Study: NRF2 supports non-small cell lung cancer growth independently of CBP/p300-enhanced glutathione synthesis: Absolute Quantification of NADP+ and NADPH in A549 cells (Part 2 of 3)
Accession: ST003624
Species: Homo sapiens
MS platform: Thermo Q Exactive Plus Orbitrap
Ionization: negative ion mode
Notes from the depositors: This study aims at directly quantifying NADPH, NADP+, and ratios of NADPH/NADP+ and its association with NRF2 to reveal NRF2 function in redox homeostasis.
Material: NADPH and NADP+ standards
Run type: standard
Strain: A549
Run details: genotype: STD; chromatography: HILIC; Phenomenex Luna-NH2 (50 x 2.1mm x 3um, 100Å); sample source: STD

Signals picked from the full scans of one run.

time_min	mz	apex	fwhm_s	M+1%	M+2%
0.50	109.041	5.7e4	2	-	-
0.50	289.087	3.0e4	1	-	-
0.51	586.922	2.9e4	4	-	-
0.51	170.961	2.8e4	2	-	-
0.51	546.019	2.7e4	3	-	-
0.51	161.025	2.7e4	3	-	-
0.51	213.056	7.6e5	4	-	-
0.51	108.997	6.3e4	5	-	-
0.51	129.031	5.0e4	7	-	-
0.51	404.150	5.0e4	2	-	-
0.51	161.072	3.6e4	3	-	-
0.51	87.045	3.3e4	8	-	-
0.51	210.062	3.1e4	9	-	-
0.51	372.161	2.8e4	2	-	-
0.51	238.135	2.8e4	6	-	-
0.52	189.008	6.0e5	4	5	-
0.52	194.082	1.7e5	2	-	-
0.52	113.022	1.1e5	6	-	-
0.52	124.043	4.9e4	4	-	-
0.52	537.344	3.6e4	5	-	-
0.52	451.151	3.6e4	2	-	-
0.52	209.155	3.5e4	5	-	-
0.52	93.035	3.2e4	9	-	-
0.52	74.033	2.9e4	6	-	-
0.52	125.043	5.6e5	4	-	-
0.52	503.085	3.5e5	2	35	23
0.52	146.998	1.1e5	4	-	-
0.52	390.240	8.6e4	2	-	-
0.52	274.145	6.5e4	2	-	-
0.52	150.983	5.5e4	12	-	-
0.52	141.983	5.2e4	10	-	-
0.53	374.140	5.9e4	2	-	-
0.53	143.108	4.1e4	12	-	-
0.53	556.944	3.3e4	5	-	-
0.53	135.971	1.2e6	4	-	-
0.53	183.993	6.5e5	13	-	-
0.53	155.002	2.2e5	4	-	-
0.53	404.970	7.1e4	7	-	-
0.53	252.970	5.9e4	6	-	-
0.53	207.046	5.5e4	4	-	-
0.53	168.016	5.0e4	7	-	-
0.53	505.064	4.5e4	2	-	-
0.53	102.056	3.7e4	11	-	-
0.53	272.013	3.1e4	2	-	-
0.53	574.941	2.9e4	2	-	-
0.53	224.165	2.7e4	2	-	-
0.53	204.983	2.6e4	3	-	-
0.54	61.021	9.8e4	4	-	-
0.54	202.030	5.2e4	3	-	-
0.54	143.072	2.6e4	4	-	-
0.54	141.011	4.3e5	4	-	-
0.54	248.978	6.5e4	3	-	-
0.54	239.067	4.1e4	5	-	-
0.54	257.071	2.7e4	3	-	-
0.55	141.009	1.9e5	5	-	-
0.55	205.051	2.6e4	3	-	-
0.55	305.082	3.9e5	2	22	-
0.55	365.200	6.3e4	2	-	-
0.55	211.134	4.9e4	3	-	-
0.55	173.013	4.7e4	8	-	-
0.55	525.344	3.0e4	4	-	-
0.55	383.015	2.9e4	1	-	-
0.55	336.965	2.6e4	4	-	-
0.56	265.996	1.2e5	12	-	-
0.56	473.282	7.7e4	1	-	-
0.56	653.302	5.3e4	2	-	-
0.56	108.007	4.9e4	9	-	-
0.56	154.943	4.7e4	3	-	-
0.56	211.065	3.8e4	10	-	-
0.56	193.014	3.2e4	5	-	-
0.56	539.323	3.2e4	8	-	-
0.56	141.012	4.7e5	4	-	-
0.56	299.024	3.5e4	3	-	-
0.56	82.003	3.0e4	3	-	-
0.57	141.028	7.7e4	10	-	-
0.57	216.979	6.5e4	5	-	-
0.57	184.996	5.0e4	12	-	-
0.57	367.358	4.7e4	3	-	-
0.57	577.949	3.6e4	3	-	-
0.57	365.032	3.6e4	8	-	-
0.57	524.983	3.3e4	3	-	-
0.57	248.080	3.0e4	4	-	-
0.57	114.934	2.9e4	5	-	-
0.58	172.082	4.8e5	2	-	-
0.58	431.045	9.9e4	2	-	-
0.58	181.072	6.5e4	3	-	-
0.58	369.301	5.8e4	2	-	-
0.58	337.206	4.8e4	2	-	-
0.58	396.983	4.1e4	4	-	-
0.58	321.211	3.8e4	1	-	-
0.58	485.312	2.9e4	5	-	-
0.58	307.195	7.8e4	2	-	-
0.58	156.063	4.5e4	3	-	-
0.58	191.035	4.3e4	5	-	-
0.59	339.327	8.2e4	3	-	-
0.59	512.331	4.3e4	6	-	-
0.59	578.991	3.9e4	17	-	-
0.59	270.975	3.8e4	3	-	-
0.59	130.087	2.7e4	3	-	-
0.59	76.970	4.0e5	3	-	-
